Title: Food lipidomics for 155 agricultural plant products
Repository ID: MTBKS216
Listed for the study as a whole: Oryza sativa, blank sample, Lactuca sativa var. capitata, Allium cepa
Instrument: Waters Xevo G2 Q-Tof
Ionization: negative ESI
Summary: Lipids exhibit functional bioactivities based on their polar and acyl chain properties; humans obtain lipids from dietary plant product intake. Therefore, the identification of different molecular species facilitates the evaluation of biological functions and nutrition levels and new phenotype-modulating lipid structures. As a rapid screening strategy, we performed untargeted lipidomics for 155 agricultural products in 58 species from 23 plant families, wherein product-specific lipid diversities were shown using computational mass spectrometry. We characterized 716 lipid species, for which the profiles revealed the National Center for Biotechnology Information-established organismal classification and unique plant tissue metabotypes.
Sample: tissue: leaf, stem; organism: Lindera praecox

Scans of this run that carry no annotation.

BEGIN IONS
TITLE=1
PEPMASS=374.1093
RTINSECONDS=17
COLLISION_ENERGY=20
109.028 88
142.038 54
151.001 44
165.057 54
179.067 38
191.047 50
201.016 40
252.079 37
289.026 42
297.060 100
301.037 65
END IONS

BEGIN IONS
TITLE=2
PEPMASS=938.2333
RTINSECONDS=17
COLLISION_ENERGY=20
300.036 21
301.032 7
302.030 19
323.008 8
425.074 5
443.115 5
447.094 100
448.098 29
449.099 12
463.086 6
490.131 9
END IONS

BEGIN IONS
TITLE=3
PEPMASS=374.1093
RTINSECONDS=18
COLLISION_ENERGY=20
125.027 18
127.055 52
145.025 23
149.027 17
153.057 80
161.025 36
173.043 35
186.035 19
198.034 100
270.028 19
283.100 43
360.048 17
END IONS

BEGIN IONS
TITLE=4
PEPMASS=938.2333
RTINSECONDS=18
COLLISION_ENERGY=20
300.010 5
301.032 21
324.090 4
445.135 8
447.095 100
448.098 19
449.078 9
450.208 6
453.138 11
490.114 20
491.128 4
566.107 4
END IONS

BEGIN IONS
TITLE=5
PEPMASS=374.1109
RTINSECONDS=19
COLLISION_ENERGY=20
149.028 51
221.069 100
241.040 59
332.217 62
END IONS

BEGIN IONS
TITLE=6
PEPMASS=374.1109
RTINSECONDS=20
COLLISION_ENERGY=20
145.033 80
214.034 100
240.069 70
270.020 30
344.052 55
END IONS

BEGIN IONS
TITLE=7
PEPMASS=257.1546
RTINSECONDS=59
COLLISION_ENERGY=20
135.045 61
147.889 46
149.013 27
160.053 88
171.076 53
173.055 27
176.838 26
188.079 100
190.087 54
201.838 34
240.041 76
END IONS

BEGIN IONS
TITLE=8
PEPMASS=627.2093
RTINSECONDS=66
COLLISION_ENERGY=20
482.158 6
495.160 12
495.186 8
508.163 9
509.182 11
522.143 5
523.140 6
536.166 12
537.173 11
538.169 7
540.158 8
541.165 7
551.114 5
551.188 100
552.191 63
553.186 38
554.189 21
555.182 13
556.182 7
569.208 6
595.189 9
627.207 80
END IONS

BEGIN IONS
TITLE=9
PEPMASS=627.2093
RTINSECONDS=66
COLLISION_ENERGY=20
479.155 18
481.146 8
482.151 9
492.206 5
494.143 5
495.160 26
496.156 5
496.193 9
508.136 6
508.181 7
509.163 6
523.165 5
536.166 12
540.167 6
551.190 100
552.193 67
553.190 20
554.191 22
555.179 9
556.171 6
584.279 10
595.179 7
END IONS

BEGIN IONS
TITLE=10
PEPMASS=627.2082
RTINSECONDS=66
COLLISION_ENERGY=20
481.159 8
482.168 6
483.159 8
495.162 16
497.156 7
508.130 8
535.169 7
536.151 9
537.205 8
538.170 6
540.158 6
540.193 5
541.165 4
551.191 100
552.196 41
553.194 29
554.181 24
555.187 15
556.176 5
595.188 6
596.146 4
627.213 58
END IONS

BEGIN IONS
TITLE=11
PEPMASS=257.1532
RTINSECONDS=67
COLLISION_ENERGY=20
130.039 81
134.038 53
135.049 81
173.049 92
186.072 45
187.072 100
188.080 40
215.141 38
230.159 38
240.965 47
257.149 89
END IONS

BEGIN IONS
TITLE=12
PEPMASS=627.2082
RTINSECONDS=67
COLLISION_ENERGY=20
481.154 8
495.168 20
496.166 6
497.151 7
508.133 4
509.161 11
509.187 4
536.178 10
537.174 9
538.164 16
540.156 19
541.161 10
542.164 7
551.193 100
552.192 41
552.370 9
553.189 24
554.182 21
555.166 4
595.182 8
627.210 67
END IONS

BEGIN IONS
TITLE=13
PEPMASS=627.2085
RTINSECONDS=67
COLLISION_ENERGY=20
481.158 14
482.160 8
495.172 26
496.185 19
508.151 20
509.179 7
510.174 8
521.152 4
523.182 6
533.169 11
536.158 11
539.155 4
540.166 12
551.193 100
552.200 45
553.185 27
554.168 14
555.185 7
627.209 52
END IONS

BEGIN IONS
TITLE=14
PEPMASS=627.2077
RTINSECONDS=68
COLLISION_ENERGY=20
481.152 10
483.153 6
494.162 6
495.168 20
496.160 20
498.169 6
508.178 10
509.183 5
524.185 5
533.190 5
537.156 11
540.170 13
541.167 10
551.195 100
552.188 51
553.196 37
553.245 7
554.188 24
555.191 15
567.180 5
596.187 5
627.208 58
END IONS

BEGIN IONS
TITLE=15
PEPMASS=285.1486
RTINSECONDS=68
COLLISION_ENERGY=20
123.054 65
123.108 30
133.028 25
143.061 59
147.028 35
148.016 73
170.067 54
171.083 88
173.050 73
174.059 33
186.065 91
199.042 43
200.050 68
201.053 27
212.040 36
212.055 49
213.057 100
215.071 86
216.081 25
217.070 23
259.154 22
END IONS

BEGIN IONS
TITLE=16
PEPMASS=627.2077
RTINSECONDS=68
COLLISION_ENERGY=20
480.168 7
481.145 14
495.169 22
497.165 12
508.157 16
522.150 8
522.195 9
534.172 8
535.168 8
536.165 7
538.169 9
541.169 5
551.194 100
552.194 54
553.194 31
554.159 5
554.187 12
568.148 6
568.208 7
595.163 6
595.212 7
627.215 56
END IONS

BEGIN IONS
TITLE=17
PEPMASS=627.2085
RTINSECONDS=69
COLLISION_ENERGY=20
420.986 13
481.144 12
481.169 6
494.163 13
495.167 28
496.170 16
510.148 5
522.143 7
523.185 8
536.166 17
537.150 5
539.178 6
540.163 9
542.146 5
542.184 5
543.184 9
551.195 100
552.196 51
553.189 24
554.181 18
555.186 7
627.213 40
END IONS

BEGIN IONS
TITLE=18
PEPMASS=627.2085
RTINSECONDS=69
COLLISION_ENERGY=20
481.145 6
482.154 9
495.135 6
495.174 38
496.164 12
508.157 9
509.197 9
523.179 7
535.125 6
535.166 5
536.170 11
537.425 5
540.148 13
541.163 8
551.187 100
551.251 5
552.193 31
553.189 46
554.184 12
554.219 5
595.159 8
627.206 60
END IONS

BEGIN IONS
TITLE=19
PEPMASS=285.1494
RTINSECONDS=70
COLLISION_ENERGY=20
145.066 7
147.100 10
171.077 100
174.071 33
176.049 9
190.081 9
201.061 9
213.068 19
213.199 7
214.059 12
215.061 62
216.074 15
216.082 7
257.147 9
END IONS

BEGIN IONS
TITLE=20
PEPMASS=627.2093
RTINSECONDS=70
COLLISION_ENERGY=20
481.146 12
482.131 7
482.157 6
493.148 7
495.168 25
496.166 11
497.180 11
508.180 9
522.151 7
524.146 6
536.169 9
537.176 8
540.172 21
542.161 5
551.193 100
552.195 58
552.410 7
553.200 20
554.184 17
554.717 5
555.204 6
627.210 51
END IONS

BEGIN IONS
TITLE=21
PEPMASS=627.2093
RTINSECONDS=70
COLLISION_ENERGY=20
481.142 7
481.176 8
482.153 6
495.164 26
496.169 18
508.167 9
509.170 14
510.189 7
523.165 12
535.172 7
536.166 13
537.180 12
537.311 11
540.150 8
540.197 9
541.166 10
551.190 100
552.200 53
553.196 25
554.190 18
555.187 6
627.211 67
END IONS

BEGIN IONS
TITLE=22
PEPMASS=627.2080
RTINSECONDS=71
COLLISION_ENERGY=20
481.149 9
482.142 9
494.149 8
495.157 26
496.171 22
508.178 15
509.179 14
523.170 9
536.149 11
537.150 8
540.184 7
541.166 7
551.197 100
552.199 56
552.221 22
553.198 22
554.188 12
555.186 10
595.189 18
596.166 7
596.342 9
627.200 33
END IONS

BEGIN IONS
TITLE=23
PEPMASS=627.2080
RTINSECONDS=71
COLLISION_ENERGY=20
480.154 7
481.146 10
482.158 5
484.152 5
494.147 5
495.167 35
496.168 17
508.170 10
509.182 8
510.173 6
522.157 5
523.172 5
536.165 4
537.149 15
540.180 6
551.191 100
552.190 79
553.200 27
554.180 21
555.183 7
595.183 6
627.199 43
END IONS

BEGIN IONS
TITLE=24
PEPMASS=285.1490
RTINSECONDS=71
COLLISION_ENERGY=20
116.931 13
121.027 30
129.072 20
133.033 16
143.095 17
158.032 22
159.043 45
171.041 13
171.086 100
172.052 10
172.081 16
173.020 45
185.068 12
188.094 16
201.055 10
206.792 23
213.061 20
215.070 64
216.076 69
258.159 11
END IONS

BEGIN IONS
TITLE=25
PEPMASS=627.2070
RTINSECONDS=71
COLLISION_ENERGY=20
438.116 10
481.150 10
481.185 5
482.152 7
483.172 5
494.168 5
495.171 20
496.153 27
508.151 24
509.178 30
516.871 10
523.142 6
536.161 11
540.152 7
540.185 11
551.188 100
552.201 61
553.203 27
554.178 26
555.190 13
596.194 8
627.203 44
END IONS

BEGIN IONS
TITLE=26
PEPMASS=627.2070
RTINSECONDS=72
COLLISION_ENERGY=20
481.146 9
495.155 19
496.174 6
507.164 8
508.180 14
509.161 11
509.451 5
521.134 7
522.158 7
534.189 6
535.166 10
540.167 11
541.130 10
541.177 14
551.195 100
552.195 51
553.195 36
554.189 15
555.146 6
567.202 7
597.181 6
627.211 55
END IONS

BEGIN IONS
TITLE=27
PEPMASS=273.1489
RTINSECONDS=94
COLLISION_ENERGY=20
108.023 23
117.068 34
121.024 71
121.033 32
122.038 46
123.045 55
131.087 8
134.038 44
135.044 10
136.015 8
146.040 15
147.095 18
149.012 12
149.026 16
150.032 100
151.040 43
161.063 18
161.906 10
162.943 9
189.057 32
204.079 50
245.148 18
END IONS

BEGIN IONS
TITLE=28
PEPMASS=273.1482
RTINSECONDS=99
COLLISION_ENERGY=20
108.021 26
121.027 33
122.043 59
123.046 67
135.046 49
145.064 35
149.027 93
150.010 56
150.038 100
159.048 34
163.060 28
172.049 65
244.144 31
245.163 24
END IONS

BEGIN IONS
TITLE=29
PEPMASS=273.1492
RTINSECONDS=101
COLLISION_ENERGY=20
108.021 80
109.042 19
121.030 100
122.037 24
123.045 34
134.036 25
135.051 78
145.023 20
149.015 27
149.025 39
149.033 32
150.034 88
160.057 83
161.055 17
175.078 45
245.152 18
END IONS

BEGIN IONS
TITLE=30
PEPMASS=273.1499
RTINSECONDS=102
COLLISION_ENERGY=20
109.032 34
118.044 28
121.025 22
121.030 57
134.037 17
150.029 21
157.056 33
162.071 36
163.866 32
175.067 17
273.154 100
END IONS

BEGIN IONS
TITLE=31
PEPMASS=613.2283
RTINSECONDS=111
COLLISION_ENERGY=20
467.182 8
469.178 4
479.156 5
481.185 26
482.178 4
483.202 6
494.149 6
494.193 7
494.264 4
495.185 6
509.210 7
521.184 4
522.200 16
523.193 6
526.186 19
537.217 100
538.220 61
539.216 29
540.197 13
541.210 9
581.200 7
613.230 41
END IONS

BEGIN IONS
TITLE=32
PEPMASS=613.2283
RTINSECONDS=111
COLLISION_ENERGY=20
466.169 6
467.163 11
467.186 7
468.171 5
481.178 21
482.198 11
483.194 7
494.206 8
509.203 7
519.214 6
522.191 11
522.333 5
523.188 6
526.187 7
527.187 8
537.214 100
538.218 58
539.212 25
540.209 20
541.220 7
581.200 6
613.235 47
END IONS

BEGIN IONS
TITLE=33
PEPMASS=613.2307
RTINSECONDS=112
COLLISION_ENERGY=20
466.180 4
467.161 5
467.188 4
468.186 4
469.179 4
481.189 17
482.186 14
494.159 9
495.181 5
522.195 12
523.191 6
526.180 11
527.194 5
537.212 100
538.217 47
539.216 22
540.193 14
540.219 8
541.201 6
542.207 5
581.201 9
613.228 47
END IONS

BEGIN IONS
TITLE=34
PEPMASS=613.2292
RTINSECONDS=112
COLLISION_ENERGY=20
467.169 7
467.192 10
468.181 5
480.181 5
481.184 17
482.184 11
483.195 5
493.229 5
494.158 7
494.198 7
495.203 6
521.184 6
522.191 13
526.179 10
527.193 5
537.213 100
538.216 49
539.217 22
540.208 16
541.200 8
542.214 5
613.228 40
END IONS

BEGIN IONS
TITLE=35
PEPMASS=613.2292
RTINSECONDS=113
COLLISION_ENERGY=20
466.166 5
467.174 8
468.177 5
481.190 17
482.194 12
483.193 6
494.158 5
494.191 5
495.214 5
521.190 7
522.191 11
523.191 5
526.181 7
527.198 7
537.216 100
538.222 54
539.215 25
540.208 14
541.207 7
581.203 6
613.230 46
END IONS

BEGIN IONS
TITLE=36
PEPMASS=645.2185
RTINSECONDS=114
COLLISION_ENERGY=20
465.197 39
467.179 37
479.225 23
480.215 47
483.203 47
485.271 100
493.188 44
497.185 23
500.217 74
507.209 30
512.167 53
514.190 25
516.183 25
525.136 34
529.173 26
538.180 27
555.179 46
556.183 62
557.188 49
567.223 24
568.175 28
628.240 29
END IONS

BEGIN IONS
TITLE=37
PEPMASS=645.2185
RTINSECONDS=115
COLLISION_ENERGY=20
441.209 19
454.190 15
455.197 20
482.223 19
497.186 35
498.160 17
512.181 12
526.228 20
527.206 16
540.209 19
555.168 29
555.200 25
557.210 65
558.158 15
558.202 15
569.227 19
570.197 19
576.252 13
628.216 100
629.204 25
630.231 13
645.214 17
END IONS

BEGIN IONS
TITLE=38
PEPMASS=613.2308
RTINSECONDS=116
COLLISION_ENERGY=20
467.168 15
468.166 5
481.183 15
482.188 11
494.148 7
494.186 6
496.171 9
517.146 4
522.196 21
523.195 7
526.180 13
527.192 8
529.791 7
537.212 100
538.220 47
539.228 20
540.210 17
541.209 18
581.220 7
582.199 4
613.236 66
END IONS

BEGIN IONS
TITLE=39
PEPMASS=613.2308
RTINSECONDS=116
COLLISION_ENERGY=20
467.171 7
468.167 6
469.158 5
481.190 16
482.174 4
482.196 8
494.164 4
495.177 6
522.189 7
526.191 7
527.185 4
534.177 5
537.218 100
538.219 65
539.204 32
540.215 16
541.206 18
581.218 14
583.213 6
613.230 70
END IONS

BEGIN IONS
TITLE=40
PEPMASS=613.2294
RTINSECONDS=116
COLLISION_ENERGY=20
466.108 18
467.180 15
468.167 10
481.155 9
481.195 20
481.231 8
482.198 17
494.155 16
522.167 13
523.187 9
526.178 18
537.213 91
537.256 13
538.221 100
539.192 21
539.222 21
540.174 9
540.210 20
541.193 17
543.200 16
583.163 10
613.234 52
END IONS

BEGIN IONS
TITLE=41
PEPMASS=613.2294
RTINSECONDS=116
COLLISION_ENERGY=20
467.178 8
468.175 6
469.162 6
481.195 19
482.197 10
494.173 5
495.169 5
508.179 5
510.180 7
519.192 5
521.176 9
522.189 17
523.203 14
526.190 14
537.215 100
538.221 61
539.212 24
540.196 6
540.221 5
543.214 13
613.227 46
END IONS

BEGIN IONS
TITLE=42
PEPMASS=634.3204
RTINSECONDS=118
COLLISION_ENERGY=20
166.049 100
282.845 77
467.089 46
513.083 56
END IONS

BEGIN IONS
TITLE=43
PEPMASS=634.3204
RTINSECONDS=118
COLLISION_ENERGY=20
103.643 71
166.049 100
385.436 68
END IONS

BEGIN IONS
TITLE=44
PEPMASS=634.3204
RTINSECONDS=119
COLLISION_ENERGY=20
122.083 23
166.058 94
185.026 100
212.038 49
624.295 59
END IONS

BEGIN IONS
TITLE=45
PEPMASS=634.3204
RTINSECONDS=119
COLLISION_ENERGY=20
167.917 72
189.041 96
196.602 72
237.480 84
630.002 100
END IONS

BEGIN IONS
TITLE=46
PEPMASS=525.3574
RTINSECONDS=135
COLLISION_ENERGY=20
122.038 6
135.039 21
135.048 13
174.067 9
175.068 9
258.157 100
259.171 18
302.156 59
303.136 12
303.159 10
373.044 5
525.351 10
END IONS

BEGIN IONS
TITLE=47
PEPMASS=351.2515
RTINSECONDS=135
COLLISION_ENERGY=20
107.047 100
222.790 44
280.235 47
307.254 40
308.272 89
END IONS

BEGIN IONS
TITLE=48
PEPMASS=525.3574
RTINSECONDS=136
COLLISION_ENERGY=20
135.047 15
174.069 20
175.083 13
258.160 100
259.160 23
260.171 6
302.156 56
303.155 5
525.352 11
END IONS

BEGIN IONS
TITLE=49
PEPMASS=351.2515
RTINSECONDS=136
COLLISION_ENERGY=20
136.887 100
193.047 53
276.893 45
290.255 98
308.258 49
END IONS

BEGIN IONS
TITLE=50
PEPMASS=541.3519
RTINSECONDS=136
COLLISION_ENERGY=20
135.047 10
174.071 5
258.164 100
259.164 15
302.156 60
303.156 10
541.352 12
END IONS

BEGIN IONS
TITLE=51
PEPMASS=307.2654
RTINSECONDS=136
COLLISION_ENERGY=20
153.047 90
167.876 100
233.103 96
249.192 66
END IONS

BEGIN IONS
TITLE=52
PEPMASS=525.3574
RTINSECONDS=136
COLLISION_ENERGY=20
135.044 8
258.160 100
259.171 12
260.159 6
302.134 15
302.158 13
303.147 13
END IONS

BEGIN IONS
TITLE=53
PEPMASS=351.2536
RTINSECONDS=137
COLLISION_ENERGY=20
291.258 100
END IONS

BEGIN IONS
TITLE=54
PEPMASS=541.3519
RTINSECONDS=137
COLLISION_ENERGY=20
135.044 8
175.077 4
258.161 100
259.167 22
302.155 76
303.154 19
END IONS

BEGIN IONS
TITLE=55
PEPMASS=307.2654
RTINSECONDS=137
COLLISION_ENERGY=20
178.829 100
263.241 69
289.248 38
END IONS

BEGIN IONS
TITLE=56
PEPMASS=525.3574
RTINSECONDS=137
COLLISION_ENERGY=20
135.043 12
174.066 5
187.068 5
258.161 100
258.979 4
259.167 29
260.173 5
302.153 21
END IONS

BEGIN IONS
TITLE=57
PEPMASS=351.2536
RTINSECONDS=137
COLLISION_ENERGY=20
145.025 100
END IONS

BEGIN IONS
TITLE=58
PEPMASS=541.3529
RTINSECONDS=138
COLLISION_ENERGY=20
135.035 13
135.048 7
171.090 5
175.074 7
189.093 4
190.099 6
258.162 100
259.137 11
259.168 19
259.286 5
302.155 60
303.156 10
303.176 15
END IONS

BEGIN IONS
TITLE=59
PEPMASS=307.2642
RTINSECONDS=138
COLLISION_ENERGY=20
305.245 100
END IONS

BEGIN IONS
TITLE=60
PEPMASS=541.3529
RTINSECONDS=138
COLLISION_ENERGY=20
135.049 13
174.066 7
258.148 39
258.162 100
258.243 4
259.164 14
302.157 46
303.155 13
END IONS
